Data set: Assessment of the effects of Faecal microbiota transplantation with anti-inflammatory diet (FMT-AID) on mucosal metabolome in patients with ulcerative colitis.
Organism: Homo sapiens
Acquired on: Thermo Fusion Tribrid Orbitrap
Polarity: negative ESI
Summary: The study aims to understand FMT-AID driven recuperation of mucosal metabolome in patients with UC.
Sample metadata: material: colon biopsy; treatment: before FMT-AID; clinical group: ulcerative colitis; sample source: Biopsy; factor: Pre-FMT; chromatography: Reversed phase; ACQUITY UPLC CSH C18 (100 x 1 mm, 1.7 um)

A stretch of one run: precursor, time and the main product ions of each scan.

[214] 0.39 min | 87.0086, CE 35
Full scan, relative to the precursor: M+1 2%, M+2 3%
Strong at m/z 87.0086.
Medium at m/z 50.3446 53.6697 55.1687 59.3500 80.6891 84.7936.

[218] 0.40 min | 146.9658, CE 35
Strong at m/z 61.9881.
Weak at m/z 102.9319.

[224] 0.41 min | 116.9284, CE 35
Strong at m/z 99.9255 116.9282.
Weak at m/z 73.0292.

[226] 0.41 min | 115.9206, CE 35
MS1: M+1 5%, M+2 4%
Strong at m/z 99.9255 115.9204.
Medium at m/z 97.9311 98.0243.
Weak at m/z 102.0975.

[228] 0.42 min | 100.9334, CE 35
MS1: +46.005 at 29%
Strong at m/z 57.0343 70.0915 81.9788 100.9332.

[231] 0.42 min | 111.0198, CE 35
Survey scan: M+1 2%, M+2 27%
Strong at m/z 111.0198.
Medium at m/z 63.0152 70.9186 99.0085.

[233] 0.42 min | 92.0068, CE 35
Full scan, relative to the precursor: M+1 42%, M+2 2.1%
Strong at m/z 50.6541 52.1064 54.5994 56.9011 56.9269 61.6551 64.7569 65.0470 74.8599 81.6187.

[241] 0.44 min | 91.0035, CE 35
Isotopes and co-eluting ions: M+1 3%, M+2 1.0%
Strong at m/z 52.0997 56.1773 58.1174 77.8633 80.9515 86.2881.

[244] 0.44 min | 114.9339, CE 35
Strong at m/z 97.9310 114.9338.
Weak at m/z 56.4743 58.4331 63.1337 64.3623 64.6424 67.3680 75.8573 77.2787 85.7965 92.5947 101.4368.

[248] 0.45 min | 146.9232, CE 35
Strong at m/z 61.9881.
Weak at m/z 102.9318.

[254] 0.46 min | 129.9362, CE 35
Strong at m/z 61.9881.
Medium at m/z 88.0401.
Weak at m/z 56.4216 64.8807 78.2537 84.3317 85.3774 100.6945.

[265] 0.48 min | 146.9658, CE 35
Strong at m/z 61.9881.
Weak at m/z 95.9473 102.9317.

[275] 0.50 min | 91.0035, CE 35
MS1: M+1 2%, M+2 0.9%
Strong at m/z 51.3611 56.2028 57.0221 57.4326 66.1767 72.8162 72.9929 80.2004.

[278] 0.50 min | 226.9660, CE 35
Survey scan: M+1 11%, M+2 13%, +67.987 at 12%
Strong at m/z 102.9884 130.9833 158.9782.
Medium at m/z 86.9935.
Weak at m/z 70.9986 114.9884 152.9172 180.9121.

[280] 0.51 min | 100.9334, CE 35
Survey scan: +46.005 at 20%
Strong at m/z 91.6858 100.9333.

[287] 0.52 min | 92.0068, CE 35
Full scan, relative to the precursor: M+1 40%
Strong at m/z 50.3788 59.2894 74.3801 84.8900.

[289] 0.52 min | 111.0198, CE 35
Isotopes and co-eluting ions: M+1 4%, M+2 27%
Strong at m/z 111.0197.
Medium at m/z 51.2139 67.8442 71.5555 86.1619 88.0787.

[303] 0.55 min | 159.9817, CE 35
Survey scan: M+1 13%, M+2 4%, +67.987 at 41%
Strong at m/z 102.9884 103.9891 130.9833 131.9838.
Weak at m/z 56.8937 61.9882 86.9936 87.9945 128.0954 144.9244.

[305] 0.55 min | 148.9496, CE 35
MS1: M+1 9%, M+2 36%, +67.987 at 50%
Strong at m/z 57.5781 57.8463 73.2524 78.1954 84.3861 121.0292.

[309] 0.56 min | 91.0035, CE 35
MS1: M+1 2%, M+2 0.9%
Strong at m/z 59.2034 60.3803 62.6248 64.1930 71.5923 77.0771 79.8872 86.0127.

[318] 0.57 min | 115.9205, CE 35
Strong at m/z 64.9028 87.9939 99.9254 115.9203.

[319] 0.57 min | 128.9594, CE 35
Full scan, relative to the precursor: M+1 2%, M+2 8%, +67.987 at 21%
Strong at m/z 50.9512 56.0404 61.9298 85.0292.

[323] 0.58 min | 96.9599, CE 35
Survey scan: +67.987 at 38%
Strong at m/z 79.9571 96.9598.
Weak at m/z 54.2013 58.6567 78.9589 80.7951 85.3576 85.7422 92.7715.

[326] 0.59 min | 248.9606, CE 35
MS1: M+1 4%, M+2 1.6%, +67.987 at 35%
Strong at m/z 112.9853.
Weak at m/z 173.5394.

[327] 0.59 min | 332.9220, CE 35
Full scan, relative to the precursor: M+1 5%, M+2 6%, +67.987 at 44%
Strong at m/z 112.9853.
Weak at m/z 180.9727.

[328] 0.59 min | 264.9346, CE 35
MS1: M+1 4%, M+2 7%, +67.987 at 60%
Strong at m/z 112.9853.

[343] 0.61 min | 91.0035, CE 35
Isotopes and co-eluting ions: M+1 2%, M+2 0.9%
Strong at m/z 50.9808 56.6053 60.6303 61.2247 64.5103 65.4152 80.2667.

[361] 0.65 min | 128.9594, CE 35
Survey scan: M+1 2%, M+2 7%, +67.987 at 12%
Strong at m/z 50.0640 67.7250 68.9363 79.5312 85.0292 94.8145 101.7243.

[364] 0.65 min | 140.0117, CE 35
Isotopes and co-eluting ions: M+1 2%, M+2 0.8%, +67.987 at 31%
Strong at m/z 78.9588.

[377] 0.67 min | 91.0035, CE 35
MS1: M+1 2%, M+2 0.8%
Strong at m/z 51.9580 52.9803 53.5581 55.2844 56.2591 56.3015 57.0800 58.6940 62.4059 65.6523 88.6491.

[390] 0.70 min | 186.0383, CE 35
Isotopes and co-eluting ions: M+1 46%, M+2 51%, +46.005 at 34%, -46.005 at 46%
Strong at m/z 78.9588.
Medium at m/z 140.0115.

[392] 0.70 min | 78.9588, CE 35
Strong at m/z 78.9588.
Weak at m/z 50.3516 50.7538 52.4645 55.5767 55.7298 59.0531 59.3336 62.9638 63.0421 63.3772 67.6543 73.9177.

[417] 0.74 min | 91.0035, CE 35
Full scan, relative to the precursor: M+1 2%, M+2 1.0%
Strong at m/z 56.1095 62.4040 63.2981 68.8280 71.1874 72.9929 84.7586.

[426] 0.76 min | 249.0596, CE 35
Strong at m/z 124.0070 131.0133.
Medium at m/z 231.0471.
Weak at m/z 71.0135 79.9571 85.0100 96.9693 105.0169 115.0204 117.0363 187.0223 203.0152 205.0331 249.0595.

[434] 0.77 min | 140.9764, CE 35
Strong at m/z 78.9587.
Medium at m/z 96.9693.
Weak at m/z 122.9657 140.9761.

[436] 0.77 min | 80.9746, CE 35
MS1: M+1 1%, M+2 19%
Strong at m/z 62.9638 78.9587 80.9744.

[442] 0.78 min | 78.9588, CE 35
Strong at m/z 78.9587.
Weak at m/z 62.9639 67.9887.

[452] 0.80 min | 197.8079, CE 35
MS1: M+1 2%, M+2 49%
Strong at m/z 160.8419 162.8388 197.8078.

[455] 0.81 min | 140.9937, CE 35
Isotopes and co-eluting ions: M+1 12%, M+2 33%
Strong at m/z 78.9587.
Medium at m/z 96.9693.
Weak at m/z 122.9657.

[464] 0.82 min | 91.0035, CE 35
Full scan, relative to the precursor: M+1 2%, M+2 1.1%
Strong at m/z 55.8295 55.8315 56.4861 56.5896 57.1546 59.3377 60.8769 67.5197 70.2512 72.9928 77.7170 85.7590.

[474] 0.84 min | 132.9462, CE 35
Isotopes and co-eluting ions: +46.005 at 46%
Strong at m/z 78.9587 96.9693.

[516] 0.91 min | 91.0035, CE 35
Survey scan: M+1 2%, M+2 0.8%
Strong at m/z 50.0939 58.9371 62.6312 69.2879 72.1612 77.3251 81.2028 89.2003.

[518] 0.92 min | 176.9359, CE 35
Strong at m/z 78.9588.
Weak at m/z 78.9186 158.9250 176.9355.

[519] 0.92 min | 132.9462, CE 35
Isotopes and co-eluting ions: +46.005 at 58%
Strong at m/z 78.9588 96.9693.

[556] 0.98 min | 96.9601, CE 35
Strong at m/z 78.9588.
Weak at m/z 96.9598.

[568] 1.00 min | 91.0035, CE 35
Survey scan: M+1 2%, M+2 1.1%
Strong at m/z 53.1929 67.6183 72.3276.

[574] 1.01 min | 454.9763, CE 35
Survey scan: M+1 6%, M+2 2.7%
Strong at m/z 96.9693 259.0222.
Medium at m/z 78.9587.
Weak at m/z 138.9799 168.9903 199.0011 356.9995.

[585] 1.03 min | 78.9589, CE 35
Strong at m/z 78.9587.
Weak at m/z 62.9639.

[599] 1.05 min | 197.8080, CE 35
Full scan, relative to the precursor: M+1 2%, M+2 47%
Strong at m/z 160.8418 162.8388 197.8077.
Weak at m/z 78.9587.

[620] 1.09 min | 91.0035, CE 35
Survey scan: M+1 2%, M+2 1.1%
Strong at m/z 69.0964 73.9587 74.0497 87.9699.

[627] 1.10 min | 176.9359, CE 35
Strong at m/z 78.9587.
Weak at m/z 116.9284 158.9249 176.9353.

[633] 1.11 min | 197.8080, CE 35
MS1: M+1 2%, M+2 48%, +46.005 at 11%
Strong at m/z 160.8418 162.8388 197.8077.
Medium at m/z 78.9588.

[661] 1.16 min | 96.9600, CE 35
Strong at m/z 78.9588.
Weak at m/z 79.9570 96.9598.

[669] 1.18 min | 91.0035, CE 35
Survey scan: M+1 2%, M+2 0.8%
Strong at m/z 51.3141 52.3588 53.1712 64.1308 64.2700 67.0422 68.3024 69.1929 81.5336.

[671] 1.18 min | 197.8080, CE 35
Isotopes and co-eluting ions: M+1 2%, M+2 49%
Strong at m/z 160.8418 162.8388 197.8077.
Medium at m/z 78.9588.

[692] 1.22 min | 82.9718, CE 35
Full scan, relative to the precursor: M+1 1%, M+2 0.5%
Strong at m/z 80.9630 82.9717.

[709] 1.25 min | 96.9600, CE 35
Strong at m/z 78.9588.
Weak at m/z 79.9570 96.9598.

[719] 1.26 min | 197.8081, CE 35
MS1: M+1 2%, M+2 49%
Strong at m/z 160.8418 162.8388 197.8077.
Weak at m/z 78.9587.

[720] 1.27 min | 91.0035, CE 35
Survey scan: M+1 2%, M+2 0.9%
Strong at m/z 58.8637 61.1765 61.4077 66.8734 68.7973 72.9930 74.5390 76.7000.

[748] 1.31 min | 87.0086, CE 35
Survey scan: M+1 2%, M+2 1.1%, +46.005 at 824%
Strong at m/z 87.0085.
Medium at m/z 50.3111 54.3701 54.9158 58.1050 59.2533 64.3756 66.7108.

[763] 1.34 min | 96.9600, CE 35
Strong at m/z 78.9588.
Weak at m/z 79.9570 96.9598.

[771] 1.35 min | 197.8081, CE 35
Strong at m/z 160.8418 162.8388 197.8078.
Weak at m/z 78.9588.

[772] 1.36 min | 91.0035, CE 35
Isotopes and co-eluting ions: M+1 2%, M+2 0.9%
Strong at m/z 52.0872 53.4144 56.4975 56.5351 70.3376 70.4487 72.9929 81.1326 82.5435.

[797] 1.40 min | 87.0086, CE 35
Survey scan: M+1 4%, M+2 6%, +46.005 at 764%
Strong at m/z 87.0085.
Medium at m/z 64.6170 65.3222 66.1673 73.1760.

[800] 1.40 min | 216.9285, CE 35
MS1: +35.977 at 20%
Strong at m/z 78.9587 96.9693.
Medium at m/z 96.9598 154.8980.
Weak at m/z 80.9745 96.9218 116.9284 127.8701 170.8930 179.8748 198.9179.

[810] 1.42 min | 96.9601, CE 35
Strong at m/z 78.9588.
Weak at m/z 79.9571 96.9598.

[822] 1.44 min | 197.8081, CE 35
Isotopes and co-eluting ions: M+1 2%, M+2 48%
Strong at m/z 160.8418 162.8389 197.8078.
Weak at m/z 78.9588.

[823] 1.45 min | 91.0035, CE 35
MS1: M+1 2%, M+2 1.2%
Strong at m/z 70.4448 72.9929 77.4556.

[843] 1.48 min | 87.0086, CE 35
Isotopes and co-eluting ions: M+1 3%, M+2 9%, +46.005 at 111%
Strong at m/z 87.0084.
Medium at m/z 65.7517 66.8276 68.9260 73.8397 76.7329 83.1350.

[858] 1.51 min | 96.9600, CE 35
Strong at m/z 78.9588.
Medium at m/z 96.9598.
Weak at m/z 79.9571.

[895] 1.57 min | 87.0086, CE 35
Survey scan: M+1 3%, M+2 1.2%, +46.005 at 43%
Strong at m/z 87.0085.
Medium at m/z 55.5694 57.5028 57.5085 63.7321 78.8377.

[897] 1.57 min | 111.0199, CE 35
Strong at m/z 78.9588.
Weak at m/z 111.0196.

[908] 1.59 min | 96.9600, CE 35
Strong at m/z 78.9588 96.9598.
Medium at m/z 79.9571.

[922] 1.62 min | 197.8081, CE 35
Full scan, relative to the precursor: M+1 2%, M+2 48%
Strong at m/z 160.8418 162.8388 197.8078.
Weak at m/z 78.9587.

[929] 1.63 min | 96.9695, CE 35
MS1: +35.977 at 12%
Strong at m/z 78.9588.
Medium at m/z 79.9571.
Weak at m/z 96.9693.

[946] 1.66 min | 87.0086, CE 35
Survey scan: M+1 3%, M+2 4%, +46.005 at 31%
Strong at m/z 52.2972 53.8588 87.0085.
Medium at m/z 67.2122 71.4929 74.0612.

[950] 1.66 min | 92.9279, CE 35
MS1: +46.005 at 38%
Strong at m/z 92.9278.
Medium at m/z 61.0230 71.0335 78.9610.

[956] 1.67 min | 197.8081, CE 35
Strong at m/z 160.8418 162.8388 197.8077.
Weak at m/z 78.9588.

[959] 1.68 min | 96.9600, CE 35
Strong at m/z 78.9588 79.9571 96.9598.

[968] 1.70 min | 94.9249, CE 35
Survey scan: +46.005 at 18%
Strong at m/z 94.9248.
Medium at m/z 62.1710 62.9639 63.1875 64.5396 67.5993 77.2760 77.4419.

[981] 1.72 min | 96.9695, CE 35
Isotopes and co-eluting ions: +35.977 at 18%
Strong at m/z 78.9587 79.9570.

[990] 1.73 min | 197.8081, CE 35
Strong at m/z 160.8418 162.8388 197.8077.
Weak at m/z 78.9587.

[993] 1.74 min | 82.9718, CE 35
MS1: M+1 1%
Strong at m/z 52.0608 56.4688 68.5463 78.4144.

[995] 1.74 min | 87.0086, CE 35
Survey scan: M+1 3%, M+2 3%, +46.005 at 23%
Strong at m/z 87.0084.
Medium at m/z 54.1896 61.4987 61.5156.

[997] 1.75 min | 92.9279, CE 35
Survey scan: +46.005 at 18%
Strong at m/z 92.9277.
Medium at m/z 52.1197 52.3172 66.2190 68.4246 72.6670 84.7287.

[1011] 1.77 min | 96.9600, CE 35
Strong at m/z 78.9587 79.9570 96.9598.

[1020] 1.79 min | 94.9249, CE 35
Strong at m/z 67.0300 94.9248.
Medium at m/z 62.9636.

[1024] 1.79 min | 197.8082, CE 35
Strong at m/z 160.8418 162.8388 197.8077.
Weak at m/z 78.9588.

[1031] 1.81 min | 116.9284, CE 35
Strong at m/z 99.9255 116.9282.
Medium at m/z 73.0292.
Weak at m/z 78.9588 80.9744.

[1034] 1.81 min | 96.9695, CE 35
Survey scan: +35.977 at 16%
Strong at m/z 78.9588 79.9571.

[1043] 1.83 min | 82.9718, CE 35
Strong at m/z 50.6426 56.3663.
